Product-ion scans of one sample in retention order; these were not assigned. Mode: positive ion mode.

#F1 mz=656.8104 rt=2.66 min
m/z 337.0245 [3%]; 525.1783 [7%]; 526.1854 [4%]; 527.1890 [7%]; 581.2416 [35%]; 582.2465 [8%]; 583.2478 [37%]; 637.3052 [98%]; 638.3062 [5%]; 639.3118 [100%]; 640.3135 [6%]; 648.2974 [3%]; 654.3319 [12%]; 656.8082 [27%].

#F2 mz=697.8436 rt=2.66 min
m/z 59.0631 [1%]; 100.1137 [6%]; 393.0832 [3%]; 469.1097 [1%]; 525.1757 [8%]; 580.5081 [1%]; 581.2432 [28%]; 582.2439 [7%]; 637.3050 [100%]; 638.1538 [3%]; 638.3049 [29%]; 659.2861 [47%]; 660.2778 [1%]; 697.8496 [8%].

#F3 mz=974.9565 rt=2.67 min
m/z 581.2269 [3%]; 581.2497 [8%]; 637.3053 [100%]; 638.2903 [2%]; 638.3110 [5%]; 639.3096 [6%]; 640.3100 [3%]; 654.3308 [17%]; 655.3338 [2%]; 656.3431 [3%]; 659.2869 [69%]; 660.2931 [3%]; 966.4475 [4%]; 974.9543 [86%].

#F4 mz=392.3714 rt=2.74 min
m/z 88.1135 [4%]; 149.0234 [63%]; 150.0277 [35%]; 151.0949 [7%]; 167.0344 [7%]; 168.0385 [7%]; 196.1471 [3%]; 271.9377 [22%]; 279.1533 [5%]; 280.1638 [5%]; 347.3094 [4%]; 357.2991 [4%]; 375.2981 [4%]; 392.3730 [100%].

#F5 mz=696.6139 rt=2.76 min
m/z 59.0631 [3%]; 100.1127 [13%]; 281.2474 [2%]; 309.2773 [3%]; 317.2684 [2%]; 355.2166 [1%]; 565.4377 [1%]; 581.5339 [4%]; 635.4528 [1%]; 636.3731 [1%]; 636.4580 [10%]; 637.3018 [2%]; 679.4923 [2%]; 696.6080 [100%].

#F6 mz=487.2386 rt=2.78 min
m/z 57.0742 [3%]; 205.0384 [10%]; 215.1438 [6%]; 223.0489 [18%]; 223.0629 [9%]; 241.0476 [2%]; 279.1073 [17%]; 320.9226 [7%]; 431.1757 [44%]; 487.2386 [100%].

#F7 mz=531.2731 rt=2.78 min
m/z 91.0559 [1%]; 111.0456 [1%]; 119.0862 [58%]; 133.0648 [11%]; 135.0804 [2%]; 235.1477 [3%]; 237.1652 [1%]; 243.1016 [2%]; 261.1160 [1%]; 263.1283 [12%]; 307.1178 [5%]; 397.2015 [11%]; 411.1804 [8%]; 531.2737 [100%].

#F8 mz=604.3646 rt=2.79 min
m/z 74.0985 [26%]; 88.1144 [1%]; 100.1141 [1%]; 119.0869 [2%]; 263.1382 [1%]; 323.2721 [1%]; 324.2841 [1%]; 397.1862 [1%]; 397.2060 [1%]; 449.2477 [2%]; 531.2726 [11%]; 546.3397 [1%]; 559.3126 [1%]; 604.3629 [100%].

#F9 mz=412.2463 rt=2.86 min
m/z 83.0870 [9%]; 88.1123 [5%]; 100.1127 [100%]; 133.0647 [5%]; 325.2822 [6%]; 337.3073 [2%]; 352.2220 [6%]; 353.2200 [2%]; 377.2997 [5%]; 377.3394 [3%]; 395.2516 [2%]; 395.2682 [8%]; 395.3932 [5%]; 412.2445 [91%].

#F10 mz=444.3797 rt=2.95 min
m/z 59.0632 [51%]; 100.1128 [4%]; 265.2527 [2%]; 315.1781 [4%]; 371.1801 [4%]; 381.3756 [6%]; 384.2512 [3%]; 390.3807 [3%]; 399.2468 [8%]; 408.3964 [6%]; 427.2315 [5%]; 427.2890 [3%]; 427.3672 [2%]; 444.3829 [100%].

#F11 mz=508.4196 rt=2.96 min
m/z 59.0649 [1%]; 88.0740 [1%]; 88.1123 [17%]; 89.0639 [5%]; 133.0845 [11%]; 181.0258 [2%]; 379.1682 [5%]; 508.4137 [100%].

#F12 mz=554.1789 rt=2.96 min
m/z 207.0280 [13%]; 223.0605 [31%]; 266.9987 [19%]; 281.0519 [26%]; 297.0768 [10%]; 355.0689 [63%]; 371.0989 [100%]; 419.1859 [5%]; 420.1757 [16%]; 445.1164 [6%]; 519.1319 [5%]; 537.1501 [8%]; 537.4109 [5%]; 537.4419 [7%].

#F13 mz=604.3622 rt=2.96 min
m/z 74.0981 [22%]; 119.0851 [3%]; 184.0683 [1%]; 185.1000 [1%]; 307.1104 [1%]; 436.1633 [2%]; 505.2361 [1%]; 531.2503 [5%]; 531.2626 [4%]; 531.2918 [4%]; 544.3870 [3%]; 587.3192 [11%]; 604.3610 [100%].

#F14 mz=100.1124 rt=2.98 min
m/z 53.0424 [4%]; 55.0580 [100%]; 83.0877 [76%]; 100.1144 [76%].

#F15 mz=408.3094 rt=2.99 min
m/z 149.0230 [46%]; 192.1361 [10%]; 206.1546 [10%]; 221.1749 [59%]; 248.1597 [16%]; 250.1773 [83%]; 266.1727 [38%]; 362.2857 [9%]; 362.3026 [14%]; 391.2795 [21%]; 391.2932 [9%]; 391.3415 [8%]; 406.2968 [20%]; 408.3078 [100%].

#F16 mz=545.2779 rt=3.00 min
m/z 144.9483 [2%]; 165.0303 [4%]; 183.0417 [14%]; 229.0033 [33%]; 361.1072 [2%]; 379.1111 [10%]; 435.1709 [100%]; 545.2816 [40%].

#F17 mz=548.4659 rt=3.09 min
m/z 119.0863 [29%]; 133.0658 [6%]; 251.2021 [4%]; 263.1294 [14%]; 279.2349 [3%]; 307.1170 [3%]; 397.2025 [9%]; 411.1756 [7%]; 489.2804 [5%]; 495.4178 [2%]; 513.4219 [3%]; 531.2739 [100%]; 531.4471 [5%]; 548.4701 [8%].

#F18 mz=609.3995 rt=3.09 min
m/z 142.9371 [2%]; 151.0755 [4%]; 167.0670 [13%]; 219.1826 [2%]; 323.2276 [4%]; 325.2244 [7%]; 433.3533 [11%]; 433.3736 [27%]; 489.3164 [5%]; 532.1783 [3%]; 574.5193 [4%]; 591.4673 [5%]; 592.4838 [2%]; 609.4003 [100%].

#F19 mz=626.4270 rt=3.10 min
m/z 165.0902 [39%]; 166.0938 [19%]; 167.0988 [5%]; 431.3861 [28%]; 431.4104 [3%]; 432.3920 [50%]; 433.3961 [100%]; 453.8098 [4%]; 454.3078 [4%]; 566.3290 [3%]; 567.3387 [5%]; 591.5145 [4%]; 609.4119 [54%]; 609.4634 [6%].

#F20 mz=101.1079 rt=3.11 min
m/z 53.0393 [1%]; 54.0472 [1%]; 55.0567 [7%]; 56.0612 [14%]; 56.0832 [1%]; 59.0634 [27%]; 83.0812 [1%]; 83.0895 [1%]; 84.0907 [18%]; 101.1094 [100%].

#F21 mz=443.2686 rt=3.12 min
m/z 309.2097 [53%]; 323.2252 [100%]; 341.2374 [2%]; 383.2488 [24%]; 443.2639 [63%].

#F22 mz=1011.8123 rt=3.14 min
m/z 309.2104 [5%]; 383.2469 [2%]; 401.2573 [2%]; 635.4920 [3%]; 653.5026 [3%]; 667.5172 [98%]; 727.5380 [14%]; 951.7910 [1%]; 1011.8099 [100%].

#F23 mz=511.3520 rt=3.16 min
m/z 59.0635 [17%]; 104.1070 [3%]; 184.0723 [8%]; 451.2974 [1%]; 455.1314 [2%]; 493.3380 [3%]; 511.3531 [100%].

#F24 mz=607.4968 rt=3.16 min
m/z 165.0898 [10%]; 251.1290 [1%]; 323.2270 [100%]; 430.3780 [1%]; 431.3877 [30%]; 506.3590 [2%]; 547.2435 [2%]; 572.4951 [2%]; 589.4974 [1%]; 590.4590 [2%]; 607.4963 [77%].

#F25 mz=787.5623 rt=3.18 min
m/z 184.0746 [3%]; 309.2118 [20%]; 383.2472 [8%]; 401.2555 [4%]; 443.2635 [100%]; 443.3191 [2%]; 475.2943 [2%]; 635.4855 [4%]; 635.5089 [2%]; 653.5036 [5%]; 667.5257 [10%]; 727.4714 [2%]; 727.5414 [34%]; 787.5629 [99%].

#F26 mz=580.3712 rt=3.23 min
m/z 100.1125 [6%]; 104.1069 [2%]; 184.0740 [15%]; 219.1743 [100%]; 506.3635 [5%]; 520.2444 [5%]; 520.2654 [4%]; 520.3274 [8%]; 524.3682 [58%]; 544.4755 [2%]; 545.4482 [3%]; 545.4947 [8%]; 562.4877 [21%]; 563.3280 [7%].

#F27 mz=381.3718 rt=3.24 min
m/z 84.0832 [22%]; 172.9437 [38%]; 214.9966 [30%]; 260.9577 [100%]; 265.2636 [24%]; 280.1677 [22%]; 298.1784 [21%]; 320.9760 [27%]; 321.2164 [34%]; 323.2243 [47%]; 339.2096 [35%]; 363.2672 [21%]; 364.2921 [23%]; 364.3290 [21%].

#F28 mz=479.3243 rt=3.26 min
m/z 59.0633 [30%]; 88.0782 [3%]; 88.1143 [12%]; 89.1163 [3%]; 278.1759 [1%]; 309.2172 [1%]; 323.2308 [1%]; 419.2176 [1%]; 443.2667 [1%]; 461.1923 [1%]; 479.3231 [100%].

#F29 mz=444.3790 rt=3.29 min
m/z 59.0628 [50%]; 100.1145 [3%]; 317.1987 [1%]; 323.2223 [1%]; 324.2266 [17%]; 381.3725 [2%]; 384.2544 [5%]; 384.2855 [2%]; 399.2380 [4%]; 409.3646 [2%]; 427.3108 [3%]; 444.3809 [100%].

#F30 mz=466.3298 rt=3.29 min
m/z 112.9978 [2%]; 169.0224 [2%]; 169.0334 [4%]; 228.1545 [3%]; 343.0104 [3%]; 365.2116 [4%]; 406.2300 [9%]; 421.2773 [9%]; 431.0784 [4%]; 431.3627 [4%]; 448.3934 [3%]; 449.1240 [13%]; 449.3607 [4%]; 466.3271 [100%].

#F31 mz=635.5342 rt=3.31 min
m/z 59.0623 [12%]; 269.1348 [1%]; 276.1032 [2%]; 355.2158 [27%]; 529.4599 [2%]; 548.3779 [4%]; 572.4789 [1%]; 575.2784 [3%]; 575.3089 [1%]; 575.3343 [2%]; 575.3983 [8%]; 600.3151 [1%]; 618.4136 [2%]; 635.5334 [100%].

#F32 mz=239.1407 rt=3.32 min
m/z 77.0420 [8%]; 84.0477 [8%]; 105.0341 [7%]; 110.0192 [6%]; 127.0475 [6%]; 128.0310 [6%]; 140.0833 [6%]; 154.0922 [9%]; 155.0471 [25%]; 163.0758 [14%]; 170.0825 [13%]; 197.0924 [17%]; 197.1389 [11%]; 239.1399 [100%].

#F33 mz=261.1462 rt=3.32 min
m/z 98.9764 [100%]; 98.9905 [13%]; 99.9782 [10%]; 139.0045 [15%]; 140.0022 [47%]; 141.0048 [17%]; 141.0387 [15%]; 158.9960 [19%]; 159.0343 [32%]; 159.9986 [35%]; 160.0291 [19%]; 200.0569 [11%]; 201.0307 [14%]; 201.0625 [22%].

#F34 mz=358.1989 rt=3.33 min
m/z 88.1128 [2%]; 91.0573 [2%]; 149.0238 [6%]; 165.0710 [2%]; 171.0803 [2%]; 196.9172 [2%]; 215.0310 [3%]; 229.0435 [2%]; 256.9673 [28%]; 265.0621 [11%]; 313.1389 [6%]; 341.0928 [100%]; 341.2616 [2%]; 358.1945 [12%].

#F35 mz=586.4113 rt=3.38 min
m/z 100.1170 [2%]; 109.1024 [3%]; 119.0848 [19%]; 135.0784 [7%]; 261.2216 [2%]; 289.2480 [4%]; 311.2964 [2%]; 353.2164 [3%]; 425.3244 [3%]; 487.2888 [7%]; 501.2393 [3%]; 524.2949 [2%]; 569.3827 [100%]; 586.4079 [51%].

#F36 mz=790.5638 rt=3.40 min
m/z 59.0633 [1%]; 177.0937 [1%]; 184.0739 [13%]; 772.5512 [18%]; 790.5575 [100%].

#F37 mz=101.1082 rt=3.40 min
m/z 55.0581 [18%]; 56.0602 [33%]; 59.0635 [31%]; 60.0466 [3%]; 83.0914 [1%]; 84.0909 [35%]; 101.1102 [100%].

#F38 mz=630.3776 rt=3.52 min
m/z 83.0858 [1%]; 100.1135 [10%]; 119.0856 [7%]; 133.0640 [2%]; 235.1485 [1%]; 243.1023 [1%]; 263.1253 [1%]; 307.1169 [2%]; 397.2023 [6%]; 411.1807 [2%]; 531.2733 [39%]; 628.3287 [1%]; 630.3782 [100%].

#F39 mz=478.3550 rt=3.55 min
m/z 88.0759 [20%]; 88.1127 [100%]; 450.2110 [1%]; 460.1776 [2%].

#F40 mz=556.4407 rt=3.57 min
m/z 89.0602 [4%]; 119.0865 [7%]; 133.0652 [9%]; 133.0851 [9%]; 177.0910 [100%]; 327.1959 [4%]; 371.2264 [60%]; 392.2883 [4%]; 405.2072 [14%]; 503.4476 [4%]; 521.4074 [5%]; 539.2822 [22%]; 539.3958 [6%]; 539.4177 [6%].

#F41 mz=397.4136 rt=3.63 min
m/z 55.0552 [3%]; 83.0871 [11%]; 100.1127 [100%]; 155.0303 [3%]; 285.1668 [3%]; 296.1836 [4%]; 298.3083 [16%]; 323.2179 [5%]; 323.2374 [3%]; 336.1912 [3%]; 337.2414 [88%]; 355.2458 [3%]; 379.3852 [6%]; 397.4126 [61%].

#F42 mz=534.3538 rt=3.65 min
m/z 88.0770 [31%]; 88.1135 [89%]; 100.1139 [5%]; 143.1542 [3%]; 383.0681 [3%]; 397.0498 [7%]; 427.0895 [8%]; 427.1048 [3%]; 433.1512 [6%]; 439.1226 [16%]; 474.3131 [3%]; 517.2316 [10%]; 517.4310 [4%]; 534.3492 [100%].

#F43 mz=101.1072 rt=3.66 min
m/z 54.0497 [3%]; 55.0568 [37%]; 55.0629 [8%]; 55.0779 [4%]; 55.8900 [3%]; 56.0608 [100%]; 59.0645 [92%]; 60.0481 [10%]; 83.0862 [14%]; 84.0910 [85%].

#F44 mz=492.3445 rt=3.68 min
m/z 100.1118 [9%]; 100.1235 [2%]; 101.1151 [11%]; 101.1379 [3%]; 102.1310 [21%]; 307.1058 [6%]; 363.1752 [22%]; 372.0223 [5%]; 411.0837 [8%]; 419.2304 [15%]; 433.2845 [10%]; 475.2741 [3%]; 475.3018 [25%]; 492.3454 [100%].

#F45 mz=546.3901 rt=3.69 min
m/z 83.0864 [2%]; 88.1144 [1%]; 100.1135 [25%]; 355.0681 [1%]; 418.1421 [1%]; 447.3775 [3%]; 486.1038 [2%]; 487.2807 [3%]; 529.4468 [2%]; 546.3932 [100%].

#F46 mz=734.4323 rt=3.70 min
m/z 100.1127 [5%]; 163.1153 [1%]; 219.1739 [2%]; 327.0845 [1%]; 523.2083 [2%]; 579.2415 [1%]; 579.2580 [2%]; 579.2772 [1%]; 583.2971 [1%]; 616.1772 [10%]; 635.3269 [18%]; 638.1460 [1%]; 674.2325 [3%]; 734.4318 [100%].

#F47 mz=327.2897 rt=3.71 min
m/z 80.9737 [5%]; 98.9849 [100%]; 100.1134 [15%]; 152.0627 [22%]; 153.0717 [11%]; 174.9906 [64%]; 215.0253 [21%]; 228.0921 [7%]; 233.0366 [11%]; 239.2355 [6%]; 251.0009 [68%]; 251.0430 [6%]; 309.2795 [15%]; 310.1803 [11%].

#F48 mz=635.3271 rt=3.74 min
m/z 163.1105 [3%]; 219.1750 [3%]; 223.0510 [2%]; 271.1984 [3%]; 279.1088 [2%]; 297.1243 [2%]; 361.0927 [3%]; 467.1320 [6%]; 523.1975 [17%]; 553.1923 [2%]; 573.1913 [3%]; 575.3130 [2%]; 579.2596 [16%]; 635.3268 [100%].

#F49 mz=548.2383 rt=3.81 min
m/z 117.0382 [7%]; 119.0870 [3%]; 133.0105 [5%]; 159.0835 [12%]; 175.0622 [22%]; 191.0584 [5%]; 217.1245 [100%]; 233.1046 [4%]; 267.0000 [6%]; 291.1439 [37%]; 355.0736 [16%]; 531.2150 [31%]; 531.2733 [6%]; 548.2348 [58%].

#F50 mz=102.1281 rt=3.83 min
m/z 57.0718 [1%]; 58.0684 [10%]; 60.0480 [65%]; 60.0842 [17%]; 61.0679 [1%]; 72.0808 [2%]; 74.0977 [7%]; 102.1293 [100%].

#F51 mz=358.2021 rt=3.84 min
m/z 91.0588 [3%]; 149.0237 [2%]; 152.0623 [5%]; 165.0668 [3%]; 228.0966 [3%]; 229.0379 [4%]; 237.9314 [3%]; 247.0511 [2%]; 256.9622 [23%]; 313.1423 [8%]; 341.0937 [100%]; 341.1946 [3%]; 341.3471 [4%]; 358.2003 [15%].

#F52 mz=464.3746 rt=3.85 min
m/z 74.0980 [98%]; 88.1157 [12%]; 165.0882 [10%]; 223.0663 [7%]; 321.1497 [6%]; 343.0155 [8%]; 381.2140 [15%]; 429.0889 [10%]; 429.3803 [5%]; 446.3603 [7%]; 446.4184 [9%]; 447.3269 [7%]; 447.3612 [16%]; 464.3689 [100%].

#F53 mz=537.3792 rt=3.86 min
m/z 57.0720 [4%]; 59.0588 [6%]; 59.0624 [4%]; 83.0533 [2%]; 111.0429 [6%]; 129.0539 [6%]; 147.0663 [23%]; 282.0640 [10%]; 385.2907 [99%]; 403.3049 [100%].

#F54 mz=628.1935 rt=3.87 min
m/z 207.0309 [6%]; 223.0635 [24%]; 266.9980 [19%]; 281.0483 [16%]; 297.0792 [4%]; 297.0912 [3%]; 341.0168 [19%]; 355.0687 [100%]; 371.1016 [96%]; 429.0903 [14%]; 445.1161 [27%]; 593.1428 [8%]; 611.1577 [7%]; 628.1896 [57%].

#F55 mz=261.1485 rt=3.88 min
m/z 98.9752 [100%]; 99.9782 [30%]; 139.9997 [31%]; 141.0025 [18%]; 157.0108 [7%]; 158.9998 [11%]; 159.0336 [38%]; 159.9942 [18%]; 160.0018 [7%]; 160.0378 [19%]; 200.0217 [10%]; 200.0626 [8%]; 201.0624 [31%]; 201.0950 [10%].

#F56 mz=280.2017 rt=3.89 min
m/z 98.9763 [100%]; 99.9797 [31%]; 137.0319 [39%]; 149.0232 [63%]; 150.0269 [41%]; 158.9942 [63%]; 159.0320 [26%]; 159.9989 [34%]; 160.0366 [31%]; 201.0469 [43%]; 202.0451 [25%]; 220.0630 [21%]; 238.1594 [29%]; 280.2044 [75%].

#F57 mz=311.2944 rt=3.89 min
m/z 57.0724 [11%]; 69.0723 [2%]; 83.0836 [11%]; 85.1027 [5%]; 95.0896 [9%]; 107.9701 [6%]; 109.0955 [39%]; 124.0865 [13%]; 127.0845 [10%]; 210.1176 [13%]; 221.1139 [7%]; 239.2360 [43%]; 294.1768 [64%]; 311.2907 [100%].

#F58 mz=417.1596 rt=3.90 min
m/z 88.1118 [2%]; 117.0148 [7%]; 119.0848 [2%]; 128.9506 [2%]; 147.1223 [15%]; 190.9416 [10%]; 229.0015 [8%]; 279.1068 [11%]; 310.9417 [4%]; 335.1190 [2%]; 335.1358 [4%]; 356.9234 [6%]; 361.0926 [6%]; 417.1619 [100%].

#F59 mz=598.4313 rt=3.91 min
m/z 220.1816 [3%]; 317.1755 [7%]; 318.1836 [3%]; 405.3730 [41%]; 429.3654 [5%]; 527.4713 [8%]; 545.3889 [8%]; 545.4882 [17%]; 545.5117 [5%]; 563.4841 [5%]; 563.5081 [15%]; 581.4632 [6%]; 581.5134 [28%]; 598.4245 [100%].

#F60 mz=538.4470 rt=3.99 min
m/z 100.1134 [21%]; 129.0539 [2%]; 223.0604 [3%]; 281.0491 [2%]; 385.2997 [5%]; 386.2948 [6%]; 404.3018 [2%]; 404.3175 [3%]; 478.3387 [3%]; 503.4197 [3%]; 503.4421 [3%]; 521.4211 [1%]; 521.4492 [7%]; 538.4449 [100%].

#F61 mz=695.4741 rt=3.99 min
m/z 59.0622 [5%]; 184.0745 [3%]; 203.1460 [4%]; 219.1737 [100%]; 242.1111 [10%]; 317.1724 [3%]; 579.5197 [4%]; 580.5388 [74%]; 622.3725 [9%]; 635.1869 [4%]; 635.3349 [7%]; 635.3669 [4%]; 678.4553 [44%]; 695.4751 [82%].

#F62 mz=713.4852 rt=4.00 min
m/z 163.1107 [9%]; 219.1724 [21%]; 472.2045 [7%]; 472.2268 [3%]; 528.2654 [22%]; 528.2846 [7%]; 530.4577 [5%]; 584.3256 [5%]; 593.3862 [2%]; 614.1790 [6%]; 654.4296 [5%]; 654.4528 [3%]; 696.4533 [2%]; 713.4918 [100%].

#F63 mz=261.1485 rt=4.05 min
m/z 98.9746 [100%]; 99.9779 [26%]; 140.0005 [21%]; 141.0014 [16%]; 141.0394 [11%]; 158.9952 [18%]; 159.0353 [32%]; 159.9950 [6%]; 160.0128 [11%]; 160.0300 [6%]; 160.0378 [18%]; 180.1163 [6%]; 200.0773 [6%]; 201.0678 [18%].

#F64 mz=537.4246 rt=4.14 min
m/z 59.0616 [24%]; 100.1106 [1%]; 281.0460 [2%]; 343.2418 [2%]; 400.0387 [10%]; 417.2913 [28%]; 433.2865 [9%]; 433.3053 [10%]; 477.2678 [13%]; 477.3109 [5%]; 477.3290 [11%]; 537.4213 [100%].

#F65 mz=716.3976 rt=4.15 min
m/z 119.0876 [22%]; 411.2008 [9%]; 431.2264 [38%]; 451.1731 [23%]; 479.1894 [12%]; 507.2210 [21%]; 563.2865 [28%]; 565.2932 [51%]; 570.2385 [8%]; 617.1780 [60%]; 617.3040 [14%]; 656.1606 [9%]; 699.3655 [100%]; 716.3928 [68%].

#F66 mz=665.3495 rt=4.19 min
m/z 119.0846 [14%]; 133.0658 [9%]; 235.1530 [4%]; 237.1617 [18%]; 249.1269 [2%]; 279.1212 [10%]; 307.1188 [3%]; 411.1820 [6%]; 413.1953 [2%]; 429.1955 [5%]; 441.1790 [4%]; 531.2812 [2%]; 620.2973 [4%]; 665.3441 [100%].

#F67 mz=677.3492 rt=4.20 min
m/z 59.0626 [14%]; 543.3600 [1%]; 615.2170 [3%]; 616.1655 [6%]; 616.1933 [3%]; 617.1760 [99%]; 617.2496 [1%]; 617.3193 [3%]; 617.4351 [4%]; 617.4596 [2%]; 633.2060 [2%]; 677.3466 [100%].

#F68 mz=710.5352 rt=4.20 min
m/z 100.1139 [3%]; 119.0855 [11%]; 133.0651 [7%]; 237.1641 [10%]; 279.1251 [4%]; 307.1172 [8%]; 411.1807 [9%]; 441.1928 [8%]; 531.2728 [10%]; 545.2573 [9%]; 611.4327 [11%]; 665.3467 [37%]; 666.4228 [3%]; 710.5356 [100%].

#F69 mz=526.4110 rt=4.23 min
m/z 88.1128 [2%]; 100.1118 [3%]; 133.0642 [5%]; 133.0822 [3%]; 177.0899 [44%]; 327.1842 [15%]; 341.1837 [5%]; 466.2680 [2%]; 473.4329 [3%]; 481.3894 [4%]; 491.4657 [5%]; 509.3743 [5%]; 509.4020 [2%]; 526.4116 [100%].

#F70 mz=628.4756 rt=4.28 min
m/z 104.1089 [2%]; 119.0866 [3%]; 133.0636 [3%]; 177.0905 [20%]; 223.0811 [1%]; 238.1718 [2%]; 355.0654 [2%]; 415.2382 [8%]; 453.3694 [2%]; 477.3615 [1%]; 547.4655 [1%]; 569.3611 [7%]; 611.4284 [31%]; 628.4725 [100%].

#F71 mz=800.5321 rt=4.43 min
m/z 59.0620 [1%]; 184.0732 [26%]; 185.0758 [1%]; 186.0734 [1%]; 391.2862 [4%]; 392.2897 [3%]; 720.5411 [3%]; 781.5696 [2%]; 782.5669 [100%].

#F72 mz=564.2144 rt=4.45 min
m/z 117.0347 [5%]; 133.0130 [8%]; 159.0833 [40%]; 175.0632 [18%]; 207.0467 [3%]; 233.1035 [32%]; 249.0753 [8%]; 307.1194 [5%]; 355.0555 [10%]; 355.0714 [33%]; 371.1016 [62%]; 547.1963 [5%]; 547.3294 [6%]; 564.2143 [100%].

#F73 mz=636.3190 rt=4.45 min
m/z 223.0544 [6%]; 241.0756 [2%]; 243.1725 [1%]; 277.0995 [4%]; 279.1208 [3%]; 298.9523 [2%]; 333.1783 [2%]; 335.1723 [3%]; 507.1707 [18%]; 563.2280 [22%]; 576.3481 [2%]; 619.2938 [100%]; 636.3196 [19%].

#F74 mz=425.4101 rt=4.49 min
m/z 70.0733 [1%]; 83.0921 [1%]; 88.0771 [59%]; 88.1133 [100%]; 211.1095 [1%]; 237.1217 [2%]; 239.1407 [2%]; 299.1703 [2%]; 326.2893 [2%]; 338.1777 [2%]; 365.1298 [2%]; 367.2227 [4%]; 408.3362 [4%]; 425.4104 [29%].

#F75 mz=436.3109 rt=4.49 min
m/z 71.0898 [2%]; 149.0235 [53%]; 167.0345 [8%]; 275.1671 [3%]; 279.1618 [12%]; 281.1173 [2%]; 374.2626 [7%]; 376.2872 [45%]; 391.2851 [45%]; 405.2267 [2%]; 418.3449 [2%]; 418.3813 [4%]; 419.1664 [100%]; 419.3174 [8%].

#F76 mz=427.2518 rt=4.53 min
m/z 100.1100 [3%]; 164.9848 [11%]; 179.0010 [21%]; 247.0591 [4%]; 247.0719 [2%]; 261.0837 [7%]; 323.0242 [2%]; 329.1411 [2%]; 367.0305 [2%]; 367.0764 [2%]; 410.4062 [1%]; 427.2522 [100%].

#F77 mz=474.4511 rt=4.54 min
m/z 117.0109 [1%]; 147.0206 [11%]; 147.1164 [2%]; 148.0238 [3%]; 148.1200 [2%]; 165.0308 [5%]; 210.9913 [3%]; 229.0018 [4%]; 305.0333 [4%]; 306.0368 [3%]; 361.0961 [5%]; 362.1005 [10%]; 417.1591 [26%]; 418.1623 [100%].

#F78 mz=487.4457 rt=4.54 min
m/z 59.0631 [47%]; 97.0738 [7%]; 133.1041 [6%]; 133.1090 [2%]; 137.0970 [9%]; 145.0933 [5%]; 185.1337 [4%]; 211.1408 [6%]; 307.2616 [17%]; 400.2562 [13%]; 417.1617 [9%]; 427.2613 [22%]; 469.3539 [14%]; 487.4421 [100%].

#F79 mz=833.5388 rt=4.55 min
m/z 163.1112 [3%]; 219.1741 [5%]; 361.0972 [3%]; 417.1582 [100%]; 486.2232 [2%]; 498.2285 [4%]; 592.2673 [18%]; 648.3265 [8%]; 704.3895 [8%]; 760.4545 [2%]; 770.5154 [5%]; 815.5551 [2%]; 816.5021 [3%]; 833.5389 [99%].

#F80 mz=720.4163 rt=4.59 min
m/z 83.0865 [1%]; 100.1133 [13%]; 509.1858 [1%]; 565.2477 [1%]; 621.3103 [12%]; 718.1180 [1%]; 720.4145 [100%].

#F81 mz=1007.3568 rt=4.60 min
m/z 299.0297 [1%]; 387.2893 [2%]; 479.0810 [3%]; 623.5164 [1%]; 643.3087 [1%]; 895.2330 [37%]; 945.2852 [1%]; 945.4197 [1%]; 951.2940 [24%]; 1004.0956 [1%]; 1007.3558 [100%].

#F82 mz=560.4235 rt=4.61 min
m/z 88.1123 [15%]; 473.3338 [5%]; 525.4249 [8%]; 560.4207 [100%].

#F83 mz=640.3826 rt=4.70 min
m/z 223.0524 [3%]; 272.2100 [3%]; 279.1160 [3%]; 280.1192 [4%]; 336.1823 [5%]; 337.1847 [4%]; 454.1283 [5%]; 455.1302 [7%]; 510.1895 [16%]; 511.1921 [26%]; 566.2532 [8%]; 567.2551 [29%]; 622.3151 [6%]; 623.3159 [100%].

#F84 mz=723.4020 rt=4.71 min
m/z 100.1131 [5%]; 101.1126 [4%]; 102.1284 [31%]; 103.0872 [3%]; 103.1313 [6%]; 433.1511 [1%]; 509.1823 [3%]; 510.1882 [4%]; 565.2500 [2%]; 566.2526 [5%]; 621.3095 [18%]; 622.3129 [100%]; 623.3104 [2%]; 624.3160 [2%].

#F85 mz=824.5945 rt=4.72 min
m/z 184.0737 [25%]; 547.4547 [1%]; 621.3088 [5%]; 638.3293 [2%]; 640.4997 [1%]; 644.2685 [2%]; 703.3011 [2%]; 704.3046 [23%]; 720.3220 [2%]; 764.3597 [13%]; 764.3897 [1%]; 764.4356 [1%]; 806.5679 [100%]; 821.9290 [1%].

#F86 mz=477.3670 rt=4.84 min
m/z 59.0627 [39%]; 223.0531 [8%]; 271.2102 [3%]; 279.1146 [7%]; 305.0322 [6%]; 335.1761 [14%]; 361.0991 [10%]; 376.1951 [2%]; 394.2472 [5%]; 405.2390 [2%]; 417.1579 [36%]; 445.3615 [7%]; 460.2823 [3%]; 477.3710 [100%].

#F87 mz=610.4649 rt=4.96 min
m/z 100.1140 [6%]; 165.0908 [28%]; 184.0718 [6%]; 267.0041 [7%]; 355.0767 [14%]; 431.3885 [91%]; 438.1845 [7%]; 532.1900 [4%]; 549.3056 [5%]; 550.3157 [37%]; 550.3498 [3%]; 593.4522 [9%]; 593.4878 [5%]; 610.4734 [100%].

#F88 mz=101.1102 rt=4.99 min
m/z 53.0388 [1%]; 55.0573 [9%]; 56.0603 [14%]; 59.0640 [31%]; 60.0489 [3%]; 83.0897 [4%]; 84.0907 [22%]; 101.1102 [100%].

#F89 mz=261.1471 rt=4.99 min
m/z 98.9758 [100%]; 99.9794 [31%]; 140.0038 [22%]; 141.0066 [12%]; 142.0858 [7%]; 159.0020 [17%]; 159.0321 [37%]; 159.9705 [18%]; 159.9964 [8%]; 160.0358 [34%]; 189.0754 [11%]; 201.0273 [26%]; 201.0616 [24%]; 220.0668 [12%].

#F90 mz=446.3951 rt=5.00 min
m/z 139.0743 [12%]; 164.1038 [6%]; 165.0916 [87%]; 175.1075 [5%]; 193.0857 [5%]; 203.1050 [6%]; 205.1264 [5%]; 289.2863 [5%]; 290.2962 [12%]; 307.3024 [13%]; 308.3060 [11%]; 418.3820 [5%]; 428.3894 [100%]; 429.3677 [66%].

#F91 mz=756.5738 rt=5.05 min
m/z 121.0969 [4%]; 135.1145 [10%]; 184.0738 [57%]; 191.1729 [5%]; 264.0440 [6%]; 515.4476 [8%]; 545.5093 [42%]; 638.4555 [18%]; 639.4566 [53%]; 697.4575 [9%]; 697.5072 [25%]; 697.5262 [5%]; 698.5222 [100%]; 754.1100 [10%].

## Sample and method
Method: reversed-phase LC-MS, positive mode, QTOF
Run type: pooled QC
Project: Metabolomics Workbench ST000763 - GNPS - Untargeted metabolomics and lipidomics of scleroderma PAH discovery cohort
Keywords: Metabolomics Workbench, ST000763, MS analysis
